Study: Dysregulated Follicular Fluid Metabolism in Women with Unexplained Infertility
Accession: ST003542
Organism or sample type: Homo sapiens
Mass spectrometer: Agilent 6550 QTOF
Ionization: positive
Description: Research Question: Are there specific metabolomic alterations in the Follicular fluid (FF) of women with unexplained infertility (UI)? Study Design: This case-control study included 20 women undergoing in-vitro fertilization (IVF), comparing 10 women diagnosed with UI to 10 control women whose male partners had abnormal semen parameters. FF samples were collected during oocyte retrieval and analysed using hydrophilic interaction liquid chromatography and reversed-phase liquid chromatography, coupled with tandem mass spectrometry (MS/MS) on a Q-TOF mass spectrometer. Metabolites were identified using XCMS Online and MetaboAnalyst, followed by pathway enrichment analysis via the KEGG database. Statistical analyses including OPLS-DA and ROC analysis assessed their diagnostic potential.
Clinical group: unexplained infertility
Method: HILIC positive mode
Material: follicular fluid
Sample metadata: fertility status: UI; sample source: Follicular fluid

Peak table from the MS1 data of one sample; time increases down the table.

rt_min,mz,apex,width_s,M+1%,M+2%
2.78,812.3871,1.3e3,90,-,-
2.78,568.4520,1.2e3,17,-,-
2.78,433.2080,1.2e3,24,-,-
2.78,202.1045,1.0e3,100,-,-
2.78,337.1561,1.0e3,23,-,-
2.78,410.9305,1.0e3,40,-,-
2.78,786.5010,9.1e2,28,-,-
2.78,168.0748,9.0e2,28,-,-
2.78,321.1723,8.7e2,27,-,-
2.78,123.0534,8.5e2,26,-,-
2.84,151.0594,5.1e3,20,-,-
2.84,644.4888,2.2e3,194,32,-
2.84,243.0822,2.0e3,23,-,-
2.84,335.2150,1.9e3,26,-,-
2.84,257.1080,1.8e3,24,-,-
2.84,368.4213,1.5e3,175,-,-
2.84,200.0928,1.1e3,35,-,-
2.84,157.0959,1.0e3,49,-,-
2.84,141.1007,1.0e3,40,-,-
2.84,716.5451,9.5e2,72,-,-
2.84,282.1870,9.3e2,17,-,-
2.84,766.5310,9.2e2,18,-,-
2.84,253.0439,9.2e2,20,-,-
2.90,158.1158,6.3e3,31,-,-
2.90,162.0740,1.9e3,25,-,-
2.90,396.1588,1.4e3,16,-,-
2.90,193.1323,1.3e3,41,-,-
2.90,283.1006,1.1e3,12,-,-
2.94,172.0929,2.3e3,31,-,-
2.94,138.0991,1.3e3,76,-,-
2.94,248.1670,1.1e3,90,-,-
2.95,699.4002,2.1e3,20,48,-
2.95,260.2341,9.5e2,39,-,-
2.97,305.0827,1.4e3,28,-,-
2.97,184.6223,7.4e2,18,-,-
3.04,650.5881,2.2e3,65,-,-
3.04,527.4294,1.6e3,175,-,-
3.04,615.4807,1.5e3,161,-,-
3.04,160.0525,1.2e3,24,-,-
3.04,469.3885,9.7e2,85,-,-
3.04,256.2606,8.9e2,16,-,-
3.04,719.6223,8.3e2,17,-,-
3.04,144.0787,7.3e2,34,-,-
3.10,265.0781,2.2e3,23,-,-
3.10,200.0648,1.2e3,24,-,-
3.10,776.5692,9.8e2,51,-,-
3.10,749.5109,9.7e2,80,-,-
3.10,543.7500,8.8e2,24,-,-
3.14,362.1329,1.3e3,26,-,-
3.14,679.6240,1.1e3,41,-,-
3.14,837.5353,9.9e2,24,-,-
3.14,835.5391,9.6e2,18,-,-
3.14,603.7058,8.8e2,13,-,-
3.14,284.9079,8.6e2,14,-,-
3.14,777.5748,8.5e2,27,-,-
3.14,209.9783,7.6e2,17,-,-
3.14,387.9363,7.5e2,18,-,-
3.14,309.9213,6.7e2,16,-,-
3.15,528.2658,6.6e3,45,40,-
3.15,194.0045,2.3e3,31,-,-
3.15,427.8342,1.3e3,29,-,-
3.15,429.8313,1.0e3,27,-,-
3.15,583.8674,9.0e2,18,-,-
3.15,425.8369,8.7e2,18,-,-
3.17,154.0187,1.2e3,26,-,-
3.17,196.0023,1.2e3,21,-,-
3.17,505.8503,8.4e2,14,-,-
3.24,368.8682,1.6e3,29,-,-
3.24,332.8362,1.2e3,30,-,-
3.24,465.9529,1.2e3,14,-,-
3.24,659.8842,1.1e3,11,-,-
3.24,190.0936,1.1e3,18,-,-
3.24,651.5912,1.1e3,34,-,-
3.24,611.1801,9.2e2,24,-,-
3.24,391.3383,8.7e2,41,-,-
3.24,766.5283,7.0e2,12,-,-
3.30,174.1481,4.1e3,39,-,-
3.30,438.3746,3.0e3,213,-,-
3.30,678.6198,2.1e3,54,-,-
3.30,237.1003,1.8e3,112,-,-
3.30,394.3478,1.8e3,179,-,-
3.30,227.1747,1.3e3,76,-,-
3.30,289.0437,1.2e3,17,-,-
3.30,470.8090,1.2e3,31,-,-
3.30,662.7419,1.1e3,22,-,-
3.30,228.1797,1.1e3,44,-,-
3.30,383.4154,1.1e3,45,-,-
3.30,370.4121,8.8e2,20,-,-
3.30,448.2548,8.3e2,27,-,-
3.30,517.3644,7.9e2,17,-,-
3.34,352.8942,8.1e3,30,-,-
3.34,354.8916,2.9e3,30,-,-
3.34,434.7764,2.1e3,39,68,-
3.34,276.8755,2.0e3,36,-,-
3.34,546.8264,2.0e3,30,-,-
3.34,446.8838,1.7e3,18,-,-
3.34,623.1832,1.5e3,27,-,-
3.34,778.5143,1.5e3,29,-,-
3.34,213.1623,1.2e3,48,-,-
3.34,682.8008,1.2e3,20,-,-
3.34,664.7390,1.2e3,26,-,-
3.34,606.7819,1.2e3,22,-,-
3.34,392.7920,1.1e3,31,-,-
3.34,434.2388,1.1e3,27,-,-
3.34,604.7851,1.1e3,22,-,-
3.34,548.8247,1.0e3,25,-,-
3.34,740.7591,9.6e2,20,-,-
3.34,363.2022,8.9e2,32,-,-
3.39,226.1779,4.5e3,19,-,-
3.39,274.8788,2.7e3,39,-,-
3.39,134.1160,1.8e3,54,-,-
3.39,269.0720,1.6e3,18,-,-
3.39,624.8422,1.5e3,22,-,-
3.39,198.1828,1.5e3,19,-,-
3.39,339.3698,1.5e3,46,-,-
3.39,408.3645,1.5e3,111,-,-
3.39,174.9360,1.5e3,22,-,-
3.39,468.8110,1.4e3,30,-,-
3.39,397.1015,1.2e3,25,-,-
3.39,778.5466,1.2e3,26,-,-
3.39,512.4986,1.0e3,50,-,-
3.39,385.1753,9.8e2,43,-,-
3.46,266.1703,6.4e3,23,-,-
3.46,371.1594,3.8e3,34,34,-
3.46,230.1377,3.0e3,133,-,-
3.46,188.0912,2.9e3,70,-,-
3.46,189.0728,1.8e3,30,-,-
3.46,429.1172,1.4e3,60,-,-
3.46,362.9231,1.3e3,35,-,-
3.46,244.1878,1.2e3,17,-,-
3.46,444.3324,1.1e3,61,-,-
3.46,334.8338,9.8e2,26,-,-
3.46,341.2192,8.4e2,18,-,-
3.52,208.1306,2.6e3,47,-,-
3.52,344.2155,2.0e3,30,-,-
3.52,213.1113,1.6e3,112,-,-
3.52,287.0715,1.4e3,21,-,-
3.52,243.1330,1.3e3,25,-,-
3.52,141.1372,1.2e3,68,-,-
3.52,601.4656,1.1e3,112,-,-
3.52,537.1610,9.9e2,45,-,-
3.52,270.1899,9.8e2,29,-,-
3.52,211.1894,9.8e2,35,-,-
3.52,611.3610,9.6e2,24,-,-
3.52,321.1750,9.1e2,26,-,-
3.52,318.2964,8.9e2,34,-,-
3.52,355.3650,8.8e2,19,-,-
3.52,242.1942,8.2e2,27,-,-
3.54,127.0715,8.0e3,27,-,-
3.54,173.0766,4.8e3,103,-,-
3.54,125.0887,2.2e3,134,-,-
3.54,415.1017,1.5e3,24,-,-
3.54,249.1550,1.2e3,39,-,-
3.54,352.2272,1.1e3,30,-,-
3.54,868.5459,1.1e3,43,-,-
3.54,608.3818,9.3e2,82,-,-
3.54,351.0575,9.1e2,54,-,-
3.54,586.7245,8.8e2,31,-,-
3.54,183.1303,8.3e2,23,-,-
3.56,357.1437,5.4e3,29,-,-
3.56,120.1002,2.6e3,37,-,-
3.56,240.2299,1.8e3,31,-,-
3.56,255.1582,1.4e3,22,-,-
3.56,416.3120,1.4e3,24,-,-
3.56,148.1308,1.2e3,14,-,-
3.56,365.2224,1.2e3,12,-,-
3.56,299.1202,1.2e3,12,-,-
3.56,149.0228,1.1e3,22,-,-
3.56,166.0703,1.0e3,21,-,-
3.56,194.1165,8.2e2,27,-,-
3.62,764.5317,1.9e3,78,-,-
3.62,214.2506,1.1e3,50,-,-
3.62,162.0742,1.0e3,23,-,-
3.62,502.3705,1.0e3,112,-,-
3.67,424.3589,2.1e3,190,-,-
3.67,343.2918,1.7e3,35,-,-
3.67,354.0850,1.6e3,118,-,-
3.67,406.9512,1.5e3,15,-,-
3.67,366.2003,1.4e3,19,-,-
3.67,270.0501,1.3e3,52,-,-
3.67,267.0559,1.2e3,23,-,-
3.67,762.6121,1.2e3,38,-,-
3.67,370.7376,1.1e3,27,-,-
3.67,546.6090,8.4e2,12,-,-
3.70,201.1001,5.9e3,86,-,-
3.70,256.8184,3.0e3,78,-,-
3.70,289.0379,2.4e3,23,-,-
3.70,343.1285,2.3e3,31,-,-
3.70,254.8210,2.2e3,65,-,-
3.70,404.9539,1.8e3,23,-,-
3.70,136.1107,1.6e3,47,-,-
3.70,256.5983,1.4e3,51,-,-
3.70,349.1824,1.4e3,75,-,-
3.70,109.0505,1.3e3,24,-,-
3.70,212.1622,1.2e3,14,-,-
3.70,377.3217,1.2e3,96,-,-
3.70,284.2920,1.2e3,70,-,-
3.70,243.1303,1.1e3,63,-,-
3.70,253.0450,1.1e3,12,-,-
3.70,135.0892,9.0e2,33,-,-
3.70,564.5800,8.6e2,14,-,-
3.74,784.4335,3.2e3,180,-,-
3.74,796.4129,3.1e3,54,-,-
3.74,122.0699,1.9e3,63,-,-
3.74,202.1423,1.8e3,46,-,-
3.74,513.4135,1.3e3,136,-,-
3.74,779.4787,1.1e3,34,-,-
3.74,215.1227,1.1e3,83,-,-
3.74,659.5070,1.1e3,121,-,-
3.74,271.1649,1.0e3,75,-,-
3.74,497.4195,9.6e2,107,-,-
3.74,137.1057,8.9e2,37,-,-
3.79,251.0321,5.6e3,88,-,-
3.79,350.0789,4.4e3,63,-,-
3.79,126.0641,3.2e3,41,-,-
3.79,682.4923,1.2e3,45,-,-
3.79,738.4534,1.1e3,28,-,-
3.79,610.5580,1.1e3,27,-,-
3.79,410.9299,1.1e3,30,-,-
3.79,404.1454,9.5e2,24,-,-
3.79,214.1198,9.2e2,54,-,-
3.85,268.1163,3.7e3,129,-,-
3.85,216.1572,2.5e3,35,-,-
3.85,516.2915,2.1e3,66,-,-
3.85,232.0732,1.8e3,93,-,-
3.85,802.4047,1.8e3,52,-,-
3.85,434.6865,1.7e3,58,-,-
3.85,772.5257,1.5e3,37,-,-
3.85,426.3541,1.5e3,17,-,-
3.85,512.4987,1.3e3,24,-,-
3.85,492.6448,1.1e3,44,-,-
3.85,774.5224,1.0e3,27,-,-
3.85,791.4596,9.5e2,19,-,-
3.85,768.5324,9.4e2,24,-,-
3.85,348.1910,9.2e2,72,-,-
3.91,100.0749,7.2e3,46,-,-
3.91,707.4852,4.0e3,58,58,-
3.91,301.1381,2.8e3,72,-,-
3.91,198.8599,2.3e3,75,-,-
3.91,488.6505,2.2e3,52,-,-
3.91,147.0537,1.9e3,72,-,-
3.91,239.0297,1.6e3,47,-,-
3.91,179.0817,1.4e3,78,-,-
3.91,581.5672,1.4e3,51,-,-
3.91,765.5342,1.2e3,70,-,-
3.91,644.7598,1.2e3,43,-,-
3.91,624.5352,1.2e3,41,-,-
3.91,642.7628,1.1e3,33,-,-
3.91,765.5697,1.1e3,38,-,-
3.91,504.6248,1.1e3,30,-,-
3.91,812.3858,1.1e3,24,-,-
3.91,134.0936,1.0e3,88,-,-
3.91,222.1240,1.0e3,17,-,-
3.91,353.0569,1.0e3,67,-,-
3.91,506.6217,1.0e3,27,-,-
3.91,769.5666,8.7e2,18,-,-
3.97,119.0591,7.7e3,119,-,-
3.97,138.0518,2.4e3,35,-,-
3.97,778.4419,2.1e3,49,-,-
3.97,609.5990,1.4e3,38,-,-
3.97,272.1489,1.4e3,120,-,-
3.97,775.4843,1.3e3,41,-,-
3.97,229.1401,1.2e3,41,-,-
3.97,610.1791,1.2e3,121,-,-
3.97,724.4784,1.2e3,45,-,-
3.97,366.0522,1.2e3,31,-,-
3.97,408.9343,1.0e3,28,-,-
3.97,740.4528,1.0e3,35,-,-
3.97,200.0921,1.0e3,48,-,-
3.97,206.1374,1.0e3,21,-,-
3.97,310.1416,1.0e3,24,-,-
3.97,200.2352,1.0e3,95,-,-
3.97,222.0217,9.9e2,29,-,-
4.02,247.1642,5.7e3,148,-,-
4.02,208.0936,2.8e3,36,-,-
4.02,200.1410,1.9e3,182,-,-
4.02,166.0955,1.9e3,109,-,-
4.02,536.1606,1.7e3,114,-,-
4.02,721.5010,1.7e3,73,-,-
4.02,607.2597,1.5e3,113,-,-
4.02,622.5385,1.4e3,45,-,-
4.02,672.5193,1.3e3,173,-,-
4.02,374.7314,1.3e3,129,-,-
4.02,816.3813,1.2e3,35,-,-
4.02,767.5693,1.2e3,29,-,-
4.02,485.3537,1.2e3,21,-,-
4.10,159.0258,7.3e3,27,-,-
4.10,271.0989,6.3e3,132,-,-
4.10,351.2098,4.2e3,21,-,-
4.10,165.1113,2.9e3,132,-,-
4.10,230.2455,2.7e3,81,-,-
4.10,238.1396,2.0e3,21,-,-
4.10,176.1237,1.9e3,94,-,-
4.10,265.0480,1.3e3,28,-,-
4.10,118.1211,1.3e3,31,-,-
4.10,278.0429,1.1e3,36,-,-
4.14,160.1314,7.2e3,39,-,-
4.14,370.2927,3.1e3,36,-,-
4.14,246.2403,2.2e3,116,-,-
4.14,702.5303,2.0e3,196,-,-
4.14,310.9224,1.5e3,17,-,-
4.14,380.3336,1.2e3,130,-,-
4.14,454.1652,1.1e3,25,-,-
4.14,362.2328,1.1e3,14,-,-
4.20,437.1901,7.0e3,77,32,-
4.20,156.1368,3.9e3,118,-,-
4.20,102.0903,3.0e3,77,-,-
4.20,280.0878,3.0e3,25,-,-
4.20,216.9205,2.5e3,64,-,-
4.20,368.2754,2.1e3,28,-,-
4.20,245.2199,1.9e3,27,-,-
4.20,227.1459,1.8e3,66,-,-
4.20,251.1160,1.8e3,123,-,-
4.20,127.1225,1.7e3,85,-,-
4.20,311.2527,1.5e3,65,-,-
4.20,325.2687,1.4e3,63,-,-
4.20,110.0952,1.4e3,118,-,-
4.20,258.1069,1.3e3,17,-,-
4.20,227.1192,1.3e3,25,-,-
4.20,300.1524,1.3e3,17,-,-
4.20,325.1771,1.3e3,68,-,-
4.30,133.0746,6.2e3,109,-,-
4.30,142.0952,2.4e3,64,-,-
4.30,339.3697,2.4e3,30,-,-
4.30,615.5748,2.0e3,77,-,-
4.30,143.0798,2.0e3,59,-,-
4.30,164.1263,1.9e3,33,-,-
4.38,158.0616,7.8e3,71,-,-
4.38,415.2075,6.5e3,102,29,-
4.38,144.1012,6.1e3,27,-,-
4.38,239.1275,6.0e3,60,-,-
4.38,423.2228,5.0e3,61,-,-
4.38,256.0985,4.7e3,91,-,-
4.38,240.1244,4.6e3,53,-,-
4.38,116.1057,3.4e3,132,-,-
4.38,397.2093,3.0e3,56,-,-
4.38,101.0703,1.8e3,93,-,-
4.38,265.0007,1.7e3,46,-,-
4.38,243.1337,1.6e3,37,-,-
4.38,153.0641,1.6e3,71,-,-
4.38,311.1244,1.5e3,63,-,-
4.44,352.1870,7.5e3,71,-,-
4.44,565.5615,6.9e3,98,43,-
4.44,175.0883,6.0e3,61,-,-
4.44,283.1292,5.8e3,67,-,-
4.44,368.1813,4.8e3,76,-,-
4.44,125.0698,4.7e3,91,-,-
4.44,354.1672,3.8e3,66,-,-
4.44,119.0856,3.5e3,88,-,-
4.44,323.1745,3.2e3,56,-,-
4.44,156.1116,3.1e3,83,-,-
4.44,111.0787,2.8e3,147,-,-
4.44,460.2625,2.8e3,23,-,-
4.44,218.0832,2.8e3,53,-,-
4.44,380.1852,2.7e3,61,-,-
4.44,226.1345,2.5e3,84,-,-
4.44,302.2292,2.3e3,17,-,-
4.44,452.3901,2.3e3,200,-,-
4.44,283.1731,2.2e3,83,-,-
4.44,127.0842,2.1e3,54,-,-
4.44,295.1648,2.0e3,75,-,-
4.53,242.1269,7.4e3,139,-,-
4.53,212.0930,6.2e3,56,-,-
4.53,455.1147,5.7e3,32,-,-
4.53,272.0833,4.8e3,43,-,-
4.53,100.1107,3.3e3,131,-,-
4.53,774.5951,3.3e3,21,-,-
4.53,537.3897,3.0e3,86,-,-
4.53,311.1608,2.9e3,68,-,-
4.53,255.1361,2.7e3,35,-,-
4.53,333.1795,2.5e3,159,-,-
4.53,217.0482,2.5e3,73,-,-
4.53,469.1302,2.4e3,17,-,-
4.53,218.2063,2.4e3,27,-,-
4.53,378.3307,2.3e3,70,-,-
4.53,411.2245,2.3e3,61,-,-
4.53,380.1919,2.3e3,47,-,-
4.53,337.1590,2.2e3,67,-,-
4.53,141.1008,1.9e3,71,-,-
4.53,382.1977,1.6e3,48,-,-
4.53,151.0933,1.5e3,112,-,-
4.59,814.6262,7.2e3,28,50,26
4.59,276.0868,6.0e3,63,-,-
4.59,685.4298,5.1e3,90,47,-
4.59,786.5943,5.0e3,33,56,-
4.59,312.2121,4.7e3,28,-,-
4.59,210.1329,4.4e3,53,-,-
4.59,395.2295,4.2e3,33,-,-
4.59,324.1926,3.6e3,42,-,-
4.59,347.1218,3.5e3,46,-,-
4.59,255.6005,3.5e3,99,-,-
4.59,388.1466,3.2e3,49,-,-
4.59,758.5642,3.0e3,25,-,-
4.59,326.1733,2.8e3,47,-,-
4.59,289.1206,2.7e3,58,-,-
4.59,746.5600,2.5e3,23,-,-
4.59,192.1355,2.3e3,91,-,-
4.59,340.1888,2.2e3,43,-,-
4.59,253.1624,2.2e3,74,-,-
4.59,366.1919,2.2e3,56,-,-
